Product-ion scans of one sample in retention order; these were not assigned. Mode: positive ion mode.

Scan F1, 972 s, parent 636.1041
104.1085 10
121.0664 10
133.0860 85
134.0898 19
144.8901 10
177.1119 19
184.0734 22
194.1026 10
228.8513 11
247.2061 22
291.2312 26
292.2347 33
293.2388 11
405.3253 11
496.5115 10
562.3764 10
573.0712 24
580.2310 100

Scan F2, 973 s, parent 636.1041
580.2672 11
601.1822 3
617.8575 16
618.4743 100
619.3550 13

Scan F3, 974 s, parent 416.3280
191.0259 4
273.2751 10
283.2111 6
297.2994 12
300.0880 5
327.3149 6
328.9262 4
334.1216 5
335.2691 6
339.2164 10
354.0321 5
356.0425 28
357.8706 4
360.1776 6
371.8629 13
388.1368 4
398.1260 52
399.2390 100

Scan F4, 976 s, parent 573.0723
184.0531 10
215.1177 19
283.2680 19
284.2957 9
291.3123 21
335.2957 13
441.4668 8
447.2086 11
485.3556 11
488.0003 9
513.0061 13
528.6471 12
529.4155 8
536.9441 15
554.6085 41
555.4653 100
556.4322 24
563.9874 9

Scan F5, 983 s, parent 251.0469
109.1489 9
117.0568 20
121.0356 5
123.0058 4
135.0486 10
153.0629 8
163.1202 7
167.1633 13
175.0643 27
177.0530 9
191.1202 10
193.1614 5
205.1613 10
209.1184 7
215.2297 12
223.1085 7
233.1206 100
234.1285 4

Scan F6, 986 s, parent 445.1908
159.0593 3
215.0721 14
241.1668 29
243.2271 4
271.1730 37
279.0397 14
333.0441 18
335.1509 63
353.2556 7
389.0974 100
427.2388 8
429.2097 4

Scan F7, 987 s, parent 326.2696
183.0435 100
265.9872 6
267.2272 7
308.2633 17
309.2384 18

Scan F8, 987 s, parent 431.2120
95.0258 12
98.9843 100
117.0699 12
140.9864 5
161.0725 12
208.9530 16
210.9499 9
225.0438 35
225.0673 15
281.1302 4
337.1924 6
431.2110 90

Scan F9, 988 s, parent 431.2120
208.8799 10
210.9225 5
224.9909 32
318.8855 46
320.8781 100
337.1826 7
375.2434 9
385.2185 4
413.1919 8

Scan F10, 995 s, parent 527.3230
191.0991 47
398.1522 46
454.1546 54
509.5056 16
510.3418 100

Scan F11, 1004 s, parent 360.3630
119.0890 18
136.0540 7
164.1313 5
240.2378 49
360.3679 100

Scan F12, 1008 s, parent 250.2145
190.1287 3
193.9290 4
208.1964 4
213.9999 4
222.1557 8
232.1331 100
233.1560 15

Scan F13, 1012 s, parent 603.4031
471.3550 13
484.7936 9
489.2285 15
491.2379 12
507.2135 10
515.3184 16
523.1331 10
530.6633 9
540.2469 9
543.2758 13
545.3898 12
547.1196 17
559.6589 12
571.2159 15
572.8112 15
580.6486 15
585.2143 100
586.3522 18

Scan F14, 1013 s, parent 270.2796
158.1179 33
159.0236 3
192.1381 4
196.1517 4
209.1349 3
210.0349 9
212.1262 6
213.1800 5
214.2391 6
220.2102 4
224.1347 6
227.1401 4
228.0972 9
234.1877 10
235.1709 4
238.2494 16
252.1364 100
253.1401 48

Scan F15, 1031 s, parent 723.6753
332.3126 100
625.4659 4
661.3412 3
663.4989 4
687.1493 4
705.4869 13
706.5991 43

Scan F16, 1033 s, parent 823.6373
221.0092 42
553.8828 33
565.7084 50
597.7588 37
614.5037 55
617.5628 33
652.9324 36
681.6344 34
683.6078 32
686.5386 40
693.6500 33
724.6802 31
738.1945 33
763.7435 73
777.7809 34
793.7172 32
805.2068 44
806.2139 100

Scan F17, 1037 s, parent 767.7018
332.3433 17
467.5549 7
494.1758 7
496.2622 6
582.4928 7
595.5193 6
662.6095 7
667.4321 13
669.5563 39
678.3730 9
682.4465 7
708.2839 8
709.5292 7
723.9266 16
733.3623 8
749.4514 21
750.5128 100
751.2946 6

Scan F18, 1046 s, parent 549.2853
116.9676 12
367.1124 8
421.2332 9
444.3239 11
461.2166 8
475.1548 8
489.3117 32
490.4704 9
491.2293 32
493.2686 38
503.5164 13
505.0081 9
513.1235 11
513.9732 16
530.7927 24
531.5252 73
532.3452 100
540.7982 36

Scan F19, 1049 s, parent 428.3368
98.9843 100
111.0442 3
208.9529 21
309.2787 48

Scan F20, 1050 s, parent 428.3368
208.9533 14
269.2924 5
270.2170 4
285.1966 3
299.1207 4
309.2339 67
310.0158 3
318.8691 100
341.0217 10
410.3268 14
411.2828 47
428.3384 38

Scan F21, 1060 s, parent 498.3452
104.1371 3
184.0470 11
185.0672 6
186.0826 4
437.3072 4
478.4208 4
480.3554 100
481.4449 11

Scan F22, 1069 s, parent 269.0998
85.1010 3
123.1256 3
135.0929 4
141.1204 6
149.1366 4
195.1649 4
199.1778 5
209.1514 13
213.1013 3
219.1971 4
223.2620 12
227.1963 7
233.2497 24
237.2642 16
251.1908 100
252.1969 5

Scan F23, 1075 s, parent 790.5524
271.2016 3
315.2704 4
353.2292 3
397.2292 3
591.4680 8
605.6909 17
729.6416 5
773.5361 100

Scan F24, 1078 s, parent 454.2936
313.2868 21
436.2989 100
437.3397 11

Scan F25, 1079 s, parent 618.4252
249.0397 14
291.2858 19
293.1461 7
335.2358 16
475.3313 22
513.3111 3
600.3810 12
601.4437 100

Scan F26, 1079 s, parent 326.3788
153.0701 1
224.9783 1
233.0357 1
266.0053 1
266.9889 2
267.1631 5
267.2673 1
285.1735 7
326.3781 100

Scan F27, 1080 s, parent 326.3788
183.0048 9
266.1198 4
267.1561 100
280.3027 3
285.1680 19
291.3171 5
308.1942 17
309.3809 11

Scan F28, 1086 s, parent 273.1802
195.0916 38
199.2052 13
203.2044 19
227.2047 12
255.2067 100

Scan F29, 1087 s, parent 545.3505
283.1474 11
284.2419 12
311.1914 8
317.1043 11
390.3864 6
398.2426 5
413.2484 6
483.3732 4
485.1994 25
486.2684 100
487.1223 6
489.1054 15
500.6624 13
509.4251 9
510.2634 9
527.2438 65
528.3030 35
536.5211 11

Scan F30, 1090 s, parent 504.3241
363.2581 8
461.3095 8
469.3806 3
486.3226 15
487.2698 100

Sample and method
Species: Homo sapiens
Acquired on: LTQ Orbitrap Velos
Study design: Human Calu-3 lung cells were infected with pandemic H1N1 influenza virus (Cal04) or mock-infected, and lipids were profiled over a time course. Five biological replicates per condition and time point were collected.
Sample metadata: time: 0 h; extract: MPLEx chloroform/methanol, organic phase (lipids); strain: Calu-3; material: cultured lung cells, lipid extract; treatment: pandemic H1N1 influenza virus (Cal04); method: lipidomics LC-MS/MS, positive mode, C18 column, LTQ Orbitrap Velos
Title: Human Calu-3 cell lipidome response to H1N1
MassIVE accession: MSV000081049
